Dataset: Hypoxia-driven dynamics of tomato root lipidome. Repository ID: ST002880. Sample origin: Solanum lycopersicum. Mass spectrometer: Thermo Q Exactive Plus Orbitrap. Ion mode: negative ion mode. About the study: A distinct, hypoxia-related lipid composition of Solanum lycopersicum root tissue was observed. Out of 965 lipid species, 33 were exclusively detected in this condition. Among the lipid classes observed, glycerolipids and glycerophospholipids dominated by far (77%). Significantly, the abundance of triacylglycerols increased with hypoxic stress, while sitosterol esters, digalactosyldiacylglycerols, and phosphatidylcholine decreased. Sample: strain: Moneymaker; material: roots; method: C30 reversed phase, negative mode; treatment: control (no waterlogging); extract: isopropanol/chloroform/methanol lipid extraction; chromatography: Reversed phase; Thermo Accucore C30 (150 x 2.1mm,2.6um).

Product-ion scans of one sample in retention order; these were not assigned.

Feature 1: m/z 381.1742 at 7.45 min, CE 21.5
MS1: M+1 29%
381.1741 = 1000, 363.1670 = 6, 339.0739 = 27, 337.1851 = 16, 163.0327 = 15,
116.9273 = 76, 115.9194 = 13, 99.9246 = 10

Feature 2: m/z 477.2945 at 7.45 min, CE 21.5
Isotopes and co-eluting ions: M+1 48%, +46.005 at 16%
477.2932 = 37, 163.0325 = 1000

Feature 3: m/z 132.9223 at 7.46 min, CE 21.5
132.9222 = 219, 116.9196 = 60, 115.9194 = 1000, 100.9322 = 115

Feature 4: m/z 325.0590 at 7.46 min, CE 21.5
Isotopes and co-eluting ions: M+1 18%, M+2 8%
325.0589 = 1000, 163.0325 = 151, 162.0247 = 301, 161.0169 = 10

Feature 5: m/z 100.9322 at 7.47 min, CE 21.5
100.9664 = 7, 100.9321 = 1000, 100.9246 = 183, 100.9007 = 6, 99.9244 = 216

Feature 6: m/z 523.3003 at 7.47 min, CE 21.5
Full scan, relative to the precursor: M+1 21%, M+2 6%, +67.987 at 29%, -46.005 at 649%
498.0192 = 44, 477.2932 = 262, 253.8013 = 46, 213.1423 = 38, 179.9527 = 42,
164.0371 = 41, 163.0325 = 1000, 145.9272 = 37, 61.0374 = 32, 53.9669 = 32,
53.0193 = 39

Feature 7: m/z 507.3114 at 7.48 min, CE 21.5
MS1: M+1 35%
507.3113 = 1000, 489.3008 = 108, 331.1913 = 43, 313.1808 = 10, 255.2308 = 18,
236.8215 = 10, 210.1151 = 9, 181.9922 = 9, 179.0276 = 11, 163.0326 = 9,
126.0365 = 10, 101.9315 = 8, 83.0516 = 9, 71.0199 = 14, 71.0164 = 45,
52.9051 = 8

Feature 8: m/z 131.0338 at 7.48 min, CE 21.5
131.0339 = 45, 113.9249 = 1000, 99.9243 = 265, 98.9376 = 51, 87.0435 = 129,
85.0644 = 33, 54.0422 = 23

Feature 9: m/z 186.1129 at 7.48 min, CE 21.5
186.1128 = 1000, 158.8923 = 187, 143.1064 = 49, 142.8970 = 129, 125.0958 = 680,
115.9202 = 44, 66.0342 = 48, 52.9610 = 45

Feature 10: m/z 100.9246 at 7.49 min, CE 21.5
100.9246 = 1000, 70.9482 = 71

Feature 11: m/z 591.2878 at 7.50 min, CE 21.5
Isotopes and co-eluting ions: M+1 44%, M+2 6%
163.0326 = 21, 112.9843 = 1000, 68.9942 = 132, 68.9334 = 76, 68.9291 = 81

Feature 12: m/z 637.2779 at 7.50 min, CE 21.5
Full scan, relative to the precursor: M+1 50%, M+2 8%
158.9745 = 1000, 115.9194 = 444, 100.9321 = 202

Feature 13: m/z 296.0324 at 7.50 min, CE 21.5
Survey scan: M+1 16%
296.0323 = 1000, 179.9139 = 11

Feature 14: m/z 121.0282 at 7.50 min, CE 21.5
121.0283 = 1000, 115.0779 = 44

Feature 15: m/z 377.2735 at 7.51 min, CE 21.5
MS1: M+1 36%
377.2730 = 1000, 268.8744 = 14, 209.2220 = 13, 121.8538 = 11

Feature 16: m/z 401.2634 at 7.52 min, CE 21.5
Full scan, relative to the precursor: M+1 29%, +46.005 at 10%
401.2632 = 1000, 373.2685 = 179, 356.1605 = 9, 355.2275 = 30, 344.2467 = 9,
283.7812 = 27, 199.8504 = 15, 177.0487 = 9, 163.8554 = 7, 163.0325 = 289,
162.0258 = 33, 147.0550 = 47, 52.9531 = 8

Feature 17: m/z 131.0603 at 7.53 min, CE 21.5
131.0603 = 1000, 113.9249 = 784, 99.9244 = 216, 98.9378 = 47, 87.0436 = 111,
85.0644 = 41, 63.9934 = 19

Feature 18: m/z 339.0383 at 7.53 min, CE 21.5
339.0385 = 1000, 321.2089 = 42, 248.8261 = 199, 190.8298 = 24, 177.0115 = 143,
176.0038 = 311, 163.1128 = 69, 163.0325 = 46, 138.1751 = 30, 118.9634 = 22

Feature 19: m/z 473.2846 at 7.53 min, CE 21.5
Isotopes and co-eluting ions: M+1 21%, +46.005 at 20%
473.2814 = 536, 445.2916 = 90, 340.6968 = 59, 261.7542 = 53, 259.0546 = 459,
231.0607 = 75, 217.0437 = 326, 215.0646 = 166, 205.0430 = 258, 163.0325 = 1000,
71.0176 = 224

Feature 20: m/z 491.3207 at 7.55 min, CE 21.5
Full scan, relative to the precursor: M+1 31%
491.3201 = 1000, 163.0326 = 74, 96.9586 = 8, 69.4512 = 45, 69.4471 = 13,
54.5923 = 57

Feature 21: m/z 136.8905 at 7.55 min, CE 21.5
136.8905 = 1000, 107.0159 = 16, 93.0332 = 298, 81.9865 = 16, 53.9018 = 17

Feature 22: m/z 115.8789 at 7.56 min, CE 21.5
115.8783 = 58, 99.9243 = 1000, 70.1407 = 169

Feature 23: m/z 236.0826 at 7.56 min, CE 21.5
236.0848 = 95, 190.9283 = 54, 178.0401 = 490, 177.8310 = 49, 176.0248 = 367,
174.0085 = 87, 146.9373 = 60, 145.9297 = 87, 135.9924 = 47, 103.9187 = 209,
99.0945 = 46, 91.9298 = 146, 68.9286 = 1000, 68.9245 = 482

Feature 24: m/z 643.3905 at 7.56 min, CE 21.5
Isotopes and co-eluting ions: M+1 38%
643.3895 = 1000, 467.2679 = 62, 401.1909 = 31, 398.2969 = 31, 332.3921 = 29,
200.9755 = 25, 163.0325 = 264, 158.9743 = 175, 115.9192 = 99, 100.9320 = 32,
93.8972 = 24, 68.9899 = 708

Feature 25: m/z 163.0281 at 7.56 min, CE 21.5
119.9219 = 258, 119.0489 = 433, 118.9916 = 760, 118.9228 = 1000, 117.9180 = 160,
101.9228 = 391

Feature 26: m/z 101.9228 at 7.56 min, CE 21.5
101.9227 = 660, 99.9244 = 1000

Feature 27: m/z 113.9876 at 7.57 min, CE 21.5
113.9875 = 184, 97.9299 = 687, 69.9976 = 835, 68.9943 = 1000, 59.0487 = 29

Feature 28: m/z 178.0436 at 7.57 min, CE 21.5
178.0434 = 1000, 174.0088 = 29, 162.8875 = 19, 162.0247 = 693, 161.8874 = 35,
146.0471 = 82, 145.0398 = 19, 134.9866 = 61, 134.8739 = 54, 60.9725 = 17

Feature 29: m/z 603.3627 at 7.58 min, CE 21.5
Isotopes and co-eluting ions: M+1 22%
603.3647 = 43, 163.0326 = 1000

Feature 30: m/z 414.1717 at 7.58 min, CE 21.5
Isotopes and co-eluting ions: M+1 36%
386.2710 = 144, 369.1738 = 1000, 302.2597 = 70, 194.0148 = 103, 164.0360 = 90,
163.0327 = 160, 144.9220 = 317, 115.9193 = 261, 100.9323 = 102, 99.9245 = 479

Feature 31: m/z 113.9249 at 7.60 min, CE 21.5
113.9249 = 1000, 97.9299 = 103, 83.9935 = 5, 69.9976 = 151, 68.9942 = 169

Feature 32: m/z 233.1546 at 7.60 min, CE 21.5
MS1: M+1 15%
233.1542 = 1000, 188.9409 = 8, 127.0376 = 8, 83.0488 = 14

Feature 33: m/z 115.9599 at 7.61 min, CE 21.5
99.9243 = 1000

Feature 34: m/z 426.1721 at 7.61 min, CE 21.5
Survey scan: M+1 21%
381.1731 = 1000, 263.9543 = 109, 262.9521 = 435, 261.9511 = 203, 144.9223 = 448,
131.1170 = 77, 115.9192 = 377, 100.9323 = 115, 99.9244 = 822

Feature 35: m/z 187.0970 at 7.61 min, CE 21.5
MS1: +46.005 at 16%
187.0970 = 1000, 159.8928 = 259, 158.8920 = 204, 143.8977 = 160, 142.8974 = 99,
129.0550 = 39, 126.1002 = 23, 125.0958 = 504, 115.9195 = 41, 113.9249 = 42,
99.9249 = 38, 98.9376 = 29, 59.0123 = 25

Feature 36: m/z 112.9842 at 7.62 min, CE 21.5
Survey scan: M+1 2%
112.9843 = 94, 68.9943 = 1000

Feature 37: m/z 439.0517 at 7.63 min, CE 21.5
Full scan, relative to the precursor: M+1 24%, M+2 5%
325.0588 = 1000, 163.0326 = 32, 162.0247 = 33, 112.9842 = 752, 68.9942 = 102

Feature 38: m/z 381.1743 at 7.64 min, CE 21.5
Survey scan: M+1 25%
381.1737 = 1000, 339.0745 = 140, 337.7427 = 22, 163.0326 = 99, 116.9272 = 70,
115.9193 = 22, 79.9361 = 19, 70.9003 = 56, 70.8963 = 46

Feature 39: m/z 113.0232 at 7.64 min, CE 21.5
68.9942 = 1000

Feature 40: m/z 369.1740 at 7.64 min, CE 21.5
369.1731 = 1000, 325.1848 = 21, 295.1805 = 63, 233.1655 = 35, 215.8938 = 16,
166.7902 = 16, 116.9270 = 68, 54.9656 = 16
